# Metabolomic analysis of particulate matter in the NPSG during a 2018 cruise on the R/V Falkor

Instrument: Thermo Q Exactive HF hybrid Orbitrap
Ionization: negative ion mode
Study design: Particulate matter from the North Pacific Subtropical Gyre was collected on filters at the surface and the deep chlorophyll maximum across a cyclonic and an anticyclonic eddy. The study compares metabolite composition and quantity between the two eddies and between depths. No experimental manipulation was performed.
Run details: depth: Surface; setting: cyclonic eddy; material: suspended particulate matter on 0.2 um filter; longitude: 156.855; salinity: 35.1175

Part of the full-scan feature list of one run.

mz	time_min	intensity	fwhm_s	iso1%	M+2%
641.283	21.33	3.0e5	7	-	-
569.314	21.33	3.0e5	7	-	-
443.355	21.33	2.8e5	14	50	-
719.431	21.33	2.8e5	16	-	-
325.904	21.33	2.7e5	18	-	-
124.982	21.34	5.5e5	59	-	-
227.351	21.34	3.5e5	19	-	-
257.930	21.34	3.2e5	19	-	-
702.097	21.34	3.0e5	5	-	-
485.353	21.34	2.9e5	9	-	-
61.027	21.34	2.8e5	53	-	-
177.947	21.34	2.5e5	8	-	-
230.928	21.34	2.0e5	8	-	-
172.062	21.34	2.0e5	6	-	-
273.925	21.36	2.9e5	14	-	-
688.137	21.36	2.3e5	8	-	-
390.379	21.36	2.3e5	6	-	-
376.883	21.37	2.2e5	17	-	-
390.870	21.37	2.0e5	9	-	-
352.868	21.37	2.0e5	8	-	-
418.841	21.39	3.0e5	11	-	-
357.885	21.39	2.8e5	21	-	-
626.128	21.39	2.1e5	6	-	-
688.765	21.40	4.1e5	13	-	-
227.347	21.40	3.2e5	6	-	-
61.036	21.40	2.1e5	7	-	-
87.044	21.40	1.8e5	7	-	-
139.993	21.42	5.5e5	11	-	-
789.739	21.42	4.9e5	21	-	-
732.428	21.42	3.7e5	23	-	-
845.726	21.42	3.7e5	36	-	-
168.961	21.42	2.6e5	6	-	-
408.883	21.42	2.2e5	7	-	-
272.901	21.42	2.1e5	8	-	-
855.726	21.43	6.3e5	26	-	-
738.113	21.43	5.8e5	26	-	-
803.071	21.43	5.7e5	6	-	-
661.453	21.43	5.2e5	4	-	-
485.854	21.43	5.1e5	18	-	-
697.108	21.43	3.8e5	18	-	-
81.990	21.43	3.5e5	22	-	-
354.936	21.43	3.3e5	9	-	-
143.990	21.43	3.1e5	9	-	-
514.820	21.43	2.9e5	5	-	-
339.925	21.43	2.4e5	12	-	-
449.861	21.43	1.6e5	10	-	-
185.976	21.43	1.5e5	9	-	-
800.772	21.45	4.8e5	11	-	-
822.754	21.45	4.8e5	33	-	-
805.738	21.45	4.4e5	8	-	-
527.831	21.45	4.2e5	8	-	-
759.408	21.45	4.1e5	16	-	-
825.060	21.45	3.9e5	7	100	-
523.859	21.45	3.9e5	18	-	-
630.834	21.45	3.7e5	14	-	-
622.318	21.45	3.5e5	26	-	-
349.390	21.45	2.8e5	18	-	-
716.758	21.45	2.6e5	6	-	-
821.722	21.45	2.5e5	8	-	-
312.904	21.45	2.5e5	5	-	-
745.434	21.45	2.4e5	11	-	-
549.819	21.45	2.3e5	10	-	-
653.318	21.45	2.2e5	10	-	-
717.291	21.45	2.2e5	4	-	-
730.788	21.46	6.7e5	9	-	-
310.935	21.46	5.3e5	46	-	-
711.432	21.46	4.7e5	10	-	-
732.762	21.46	3.2e5	6	-	-
886.726	21.46	3.1e5	6	-	-
61.010	21.46	1.6e5	9	-	-
790.074	21.48	3.7e5	10	-	-
356.399	21.48	2.9e5	7	-	-
589.831	21.48	2.5e5	11	-	-
569.336	21.48	2.4e5	11	-	-
355.921	21.48	2.3e5	19	-	-
81.014	21.48	2.3e5	4	-	-
378.901	21.48	1.8e5	10	-	-
599.834	21.49	5.8e5	7	-	-
146.979	21.49	4.3e5	33	-	-
227.351	21.49	3.7e5	7	-	-
379.918	21.49	3.0e5	11	-	-
810.072	21.49	2.2e5	7	-	-
399.884	21.51	3.8e5	19	-	-
684.109	21.51	3.7e5	37	-	-
717.447	21.51	3.5e5	7	-	-
61.017	21.51	3.1e5	4	-	-
108.006	21.51	2.4e5	4	-	-
343.897	21.52	6.1e5	54	-	-
293.920	21.52	3.6e5	34	-	-
171.960	21.54	5.9e5	9	-	-
173.083	21.54	5.8e5	5	-	-
147.056	21.54	5.7e5	4	-	-
194.057	21.54	5.7e5	4	-	-
101.035	21.54	5.7e5	7	-	-
177.946	21.54	5.7e5	4	-	-
135.067	21.54	5.4e5	4	-	-
71.982	21.54	5.4e5	11	-	-
243.919	21.54	5.4e5	6	-	-
153.066	21.54	4.0e5	4	-	-
111.974	21.54	2.6e5	5	-	-
73.028	21.54	2.3e5	10	-	-
137.940	21.55	2.3e5	4	-	-
154.025	21.57	2.2e5	4	-	-
124.998	21.57	1.5e5	3	-	-
